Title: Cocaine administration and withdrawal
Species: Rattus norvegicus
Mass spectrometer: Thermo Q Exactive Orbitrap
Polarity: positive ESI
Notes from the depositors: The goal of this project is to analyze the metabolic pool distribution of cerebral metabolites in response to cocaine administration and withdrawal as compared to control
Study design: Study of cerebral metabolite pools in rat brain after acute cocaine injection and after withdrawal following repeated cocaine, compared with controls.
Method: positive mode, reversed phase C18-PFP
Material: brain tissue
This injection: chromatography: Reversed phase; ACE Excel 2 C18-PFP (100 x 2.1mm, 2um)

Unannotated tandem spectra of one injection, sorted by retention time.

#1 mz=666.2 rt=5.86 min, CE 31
- strong [above 20% of base peak]: 306.4 307.3 321.3 327.2 397.4 398.4 399.4 591.6 603.8 609.0 633.5 634.3 646.5 647.4 648.5
- medium [5-20%]: 409.3 505.5 604.9

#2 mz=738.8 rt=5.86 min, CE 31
- strong [above 20% of base peak]: 432.9 473.2 505.2 592.6 597.5 599.3 674.5 675.5 676.6 678.7 694.5 695.5 703.5 705.4 706.5 719.4 720.6 721.7

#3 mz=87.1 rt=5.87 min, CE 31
- strong [above 20% of base peak]: 55.1 69.1
- medium [5-20%]: 57.2
- weak [below 5%]: 87.0

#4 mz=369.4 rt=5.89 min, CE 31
- strong [above 20% of base peak]: 135.1 147.2 149.2 161.3 163.1 175.2 189.2 203.2 215.2 217.2 219.2 229.3 233.3 243.3 257.3 259.2 273.3 287.3

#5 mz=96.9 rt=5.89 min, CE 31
- strong [above 20% of base peak]: 55.3 69.1 79.2
- medium [5-20%]: 81.1

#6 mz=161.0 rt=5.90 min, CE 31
- strong [above 20% of base peak]: 129.0
- medium [5-20%]: 117.1
- weak [below 5%]: 142.0 143.0

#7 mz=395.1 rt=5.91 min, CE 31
- strong [above 20% of base peak]: 153.1 264.8
- weak [below 5%]: 264.1

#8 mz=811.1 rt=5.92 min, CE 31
- strong [above 20% of base peak]: 417.3

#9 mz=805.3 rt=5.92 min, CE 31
- strong [above 20% of base peak]: 411.0 491.6 505.2 644.0 655.2 656.5 702.6 730.4 743.8 744.6 758.5 761.3 786.0 786.6 787.4 789.6 791.7 803.8

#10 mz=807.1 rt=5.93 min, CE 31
- strong [above 20% of base peak]: 330.8 413.1 481.5 609.3 649.5 655.5 671.5 687.6 766.7 787.5 788.5 789.4 791.0 805.6
- medium [5-20%]: 610.5 678.8 733.3 749.6

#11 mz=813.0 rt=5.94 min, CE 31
- strong [above 20% of base peak]: 417.3
- medium [5-20%]: 418.3

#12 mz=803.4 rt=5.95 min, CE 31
- strong [above 20% of base peak]: 407.1 409.2 447.3 490.5 565.8 600.1 605.8 615.1 719.5 728.3 729.2 742.7 758.6 770.2 771.2 783.8 794.2 801.6

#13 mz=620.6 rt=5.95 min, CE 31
- strong [above 20% of base peak]: 367.2 422.2 423.3 577.2
- medium [5-20%]: 225.0 310.2 311.1 366.0 367.9 424.2 465.1 467.1 576.6 578.3 579.3
- weak [below 5%]: 353.2 447.1 488.8

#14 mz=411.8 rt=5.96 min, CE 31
- strong [above 20% of base peak]: 285.1 299.1 304.8 308.3 320.6 337.1 339.1 353.0 355.0 367.1 370.6 379.4 380.8 382.5 385.0 393.1 397.5 403.0

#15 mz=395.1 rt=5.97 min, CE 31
- strong [above 20% of base peak]: 153.0 264.8
- medium [5-20%]: 264.0

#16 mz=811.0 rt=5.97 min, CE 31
- strong [above 20% of base peak]: 417.3

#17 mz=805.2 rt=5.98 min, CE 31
- strong [above 20% of base peak]: 491.2 645.6 646.9 650.7 743.9 757.5 758.5 759.5 760.6 771.2 772.5 773.4 774.0 784.4 785.4 786.4 789.2 794.5

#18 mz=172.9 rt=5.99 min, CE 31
- strong [above 20% of base peak]: 141.0

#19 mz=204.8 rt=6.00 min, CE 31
- strong [above 20% of base peak]: 161.1 179.0 187.2
- medium [5-20%]: 158.0 159.1 160.1 163.0 170.0 173.1 186.1
- weak [below 5%]: 70.1 135.1 148.0 154.2 157.3 162.0 172.3 177.1

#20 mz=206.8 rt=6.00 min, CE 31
- strong [above 20% of base peak]: 161.0 161.9 163.0 173.9 175.0 177.0 179.1 188.1 189.1
- medium [5-20%]: 137.2 151.1 160.1 164.0 165.0 191.1 192.1 193.1 194.9

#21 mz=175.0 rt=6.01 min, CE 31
- strong [above 20% of base peak]: 143.0

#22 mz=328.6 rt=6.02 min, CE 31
- strong [above 20% of base peak]: 296.7
- medium [5-20%]: 314.6
- weak [below 5%]: 294.9 313.8

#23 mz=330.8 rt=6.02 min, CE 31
- strong [above 20% of base peak]: 297.8 298.8
- medium [5-20%]: 316.6
- weak [below 5%]: 315.8

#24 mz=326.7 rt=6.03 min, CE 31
- strong [above 20% of base peak]: 294.8
- medium [5-20%]: 312.6

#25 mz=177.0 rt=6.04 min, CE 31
- strong [above 20% of base peak]: 145.0
- medium [5-20%]: 144.1

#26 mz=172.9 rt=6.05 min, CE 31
- strong [above 20% of base peak]: 141.1

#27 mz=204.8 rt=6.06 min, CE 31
- strong [above 20% of base peak]: 161.0 187.1
- medium [5-20%]: 158.0 159.0 160.1 170.1 171.9 173.1 178.9 186.1
- weak [below 5%]: 149.0 154.1 162.0 169.1 176.1 177.0 188.0 204.9

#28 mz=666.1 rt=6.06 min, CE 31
- strong [above 20% of base peak]: 387.4 507.2 552.9 605.6 609.4 618.3 619.1 620.9 621.9 623.3 632.6 633.3 635.0 636.4 642.4 643.1 647.3 648.3

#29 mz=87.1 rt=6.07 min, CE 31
- strong [above 20% of base peak]: 55.1 69.1
- medium [5-20%]: 57.2
- weak [below 5%]: 87.1

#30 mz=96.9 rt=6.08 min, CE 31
- strong [above 20% of base peak]: 55.1 79.1
- medium [5-20%]: 67.8 69.2 77.0

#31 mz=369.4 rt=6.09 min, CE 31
- strong [above 20% of base peak]: 135.1 147.2 149.2 161.1 163.1 175.2 189.2 203.3 215.2 219.2 229.3 233.2 243.3 247.2 257.2 259.3 273.3 287.3

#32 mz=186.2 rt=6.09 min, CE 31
- strong [above 20% of base peak]: 110.2 123.1 167.1 168.2 169.0
- medium [5-20%]: 126.1 139.1 142.0 143.0 149.1 150.9 153.1 154.1 157.0
- weak [below 5%]: 111.1 140.1 141.1 155.2

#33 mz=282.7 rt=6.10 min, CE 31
- strong [above 20% of base peak]: 222.9 237.0 250.0 251.0 264.2 265.1
- medium [5-20%]: 153.0 177.1 236.1 237.9 239.0 247.2 253.0 255.1 266.2 267.0 267.9 268.9

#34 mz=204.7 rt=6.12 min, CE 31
- strong [above 20% of base peak]: 161.0 178.9 186.1 187.1
- medium [5-20%]: 158.0 159.1 160.2 169.0 170.1 172.0 173.0 177.1
- weak [below 5%]: 148.2 149.0 162.1 163.0 176.1 185.4

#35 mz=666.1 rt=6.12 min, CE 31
- strong [above 20% of base peak]: 381.4 383.3 401.2 553.1 595.2 605.6 608.5 609.3 620.4 629.6 633.2 634.3 635.0 637.4 646.7 647.4 648.4 666.4

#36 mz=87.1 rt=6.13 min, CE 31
- strong [above 20% of base peak]: 55.1 69.1
- medium [5-20%]: 57.1

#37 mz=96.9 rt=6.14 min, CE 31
- strong [above 20% of base peak]: 55.2 69.2 79.2
- medium [5-20%]: 67.3 81.0

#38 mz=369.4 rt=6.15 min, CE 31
- strong [above 20% of base peak]: 135.2 147.2 149.1 161.2 175.2 189.2 203.2 215.2 217.2 219.2 229.2 233.3 243.3 247.2 257.2 259.2 273.2 287.3

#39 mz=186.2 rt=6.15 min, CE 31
- strong [above 20% of base peak]: 110.1 123.1 153.1 167.1 168.3 169.1
- medium [5-20%]: 111.1 126.1 139.1 140.1 141.1 142.1 143.1 149.2 151.1 154.0 155.0 157.1

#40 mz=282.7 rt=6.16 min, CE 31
- strong [above 20% of base peak]: 153.1 236.0 237.0 239.0 250.0 251.1 264.3 265.1
- medium [5-20%]: 211.1 223.0 238.0 247.2 253.1 254.1 255.1 266.1 267.0 268.9

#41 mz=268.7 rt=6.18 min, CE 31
- strong [above 20% of base peak]: 222.0 223.1 224.1 225.0 236.0 237.0 250.1 251.1
- medium [5-20%]: 207.8 209.0 225.9 238.0 239.0 240.0 241.1 252.2 253.0 253.9

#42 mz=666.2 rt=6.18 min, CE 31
- strong [above 20% of base peak]: 369.2 401.0 609.3 621.5 633.1 634.7 635.6 647.1 648.1
- medium [5-20%]: 309.2 383.0 462.3 591.6 605.2 630.3 633.8 642.2 650.4

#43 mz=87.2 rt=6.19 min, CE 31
- strong [above 20% of base peak]: 55.1 69.1
- medium [5-20%]: 57.2

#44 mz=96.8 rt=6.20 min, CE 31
- strong [above 20% of base peak]: 55.1 69.1

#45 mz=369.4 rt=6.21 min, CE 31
- strong [above 20% of base peak]: 135.2 147.1 149.1 161.2 175.2 189.2 203.3 215.2 217.3 219.2 229.2 233.2 243.3 245.3 257.2 259.3 273.3 287.3

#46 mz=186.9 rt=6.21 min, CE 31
- strong [above 20% of base peak]: 143.1 155.1 168.0 169.0
- medium [5-20%]: 126.2 127.2 129.2 140.3 141.1 142.1 145.2 151.2 152.0 154.2 157.0 159.1 170.1 187.2

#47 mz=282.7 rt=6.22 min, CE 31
- strong [above 20% of base peak]: 223.1 236.2 237.0 239.0 250.0 251.1 254.0 264.1 265.1
- medium [5-20%]: 177.0 225.0 238.0 247.2 253.0 255.0 266.2 268.0 269.0

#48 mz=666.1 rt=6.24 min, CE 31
- strong [above 20% of base peak]: 401.2 477.2 485.3 591.3 606.1 609.7 610.7 619.2 623.1 633.3 634.4 644.2 647.6 648.5 649.2 650.6 651.7 656.6

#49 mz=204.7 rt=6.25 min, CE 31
- strong [above 20% of base peak]: 161.0 179.0 186.1 187.1
- medium [5-20%]: 149.2 158.1 159.1 160.0 170.0 172.0 173.0 175.0 176.0 177.0
- weak [below 5%]: 154.1 169.2 174.0 188.1

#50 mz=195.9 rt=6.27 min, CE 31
- strong [above 20% of base peak]: 163.9

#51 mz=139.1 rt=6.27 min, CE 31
- strong [above 20% of base peak]: 107.0 121.1
- medium [5-20%]: 125.0 139.0

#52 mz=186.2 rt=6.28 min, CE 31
- strong [above 20% of base peak]: 110.1 123.1 126.1 154.0 167.1 168.3 169.1
- medium [5-20%]: 139.1 140.1 141.1 142.1 143.1 151.1 153.2 155.1 157.1 158.1 170.1

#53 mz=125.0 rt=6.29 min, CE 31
- strong [above 20% of base peak]: 107.1
- medium [5-20%]: 93.0 125.0

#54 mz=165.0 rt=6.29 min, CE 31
- strong [above 20% of base peak]: 132.0 133.0 134.0
- medium [5-20%]: 118.0
- weak [below 5%]: 134.9 149.9 150.9

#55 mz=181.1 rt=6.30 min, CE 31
- strong [above 20% of base peak]: 133.1 134.1 149.0
- medium [5-20%]: 135.1 163.1
- weak [below 5%]: 152.1 162.1

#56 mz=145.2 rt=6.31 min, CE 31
- strong [above 20% of base peak]: 85.1 99.0 127.0
- weak [below 5%]: 98.2 101.1

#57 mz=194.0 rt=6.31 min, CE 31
- strong [above 20% of base peak]: 147.0 149.1 161.1 162.0 165.1 175.1
- medium [5-20%]: 135.1 148.0 150.0 151.1 152.1 163.1 164.3 166.2 176.1 177.0 179.2 180.0

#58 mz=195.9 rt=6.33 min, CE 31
- strong [above 20% of base peak]: 164.0

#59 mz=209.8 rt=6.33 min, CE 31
- strong [above 20% of base peak]: 167.1 177.9
- medium [5-20%]: 139.1 163.1 164.0 177.1 179.0 179.9 181.1 182.0 191.1 192.1
- weak [below 5%]: 124.1 153.1 165.1 166.0 193.0 195.0

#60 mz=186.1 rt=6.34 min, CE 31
- strong [above 20% of base peak]: 110.1 153.9 167.1 169.0
- medium [5-20%]: 123.1 126.1 139.1 140.1 141.1 143.1 153.1 155.0 157.0 158.0 168.1 170.0
- weak [below 5%]: 111.1 142.1
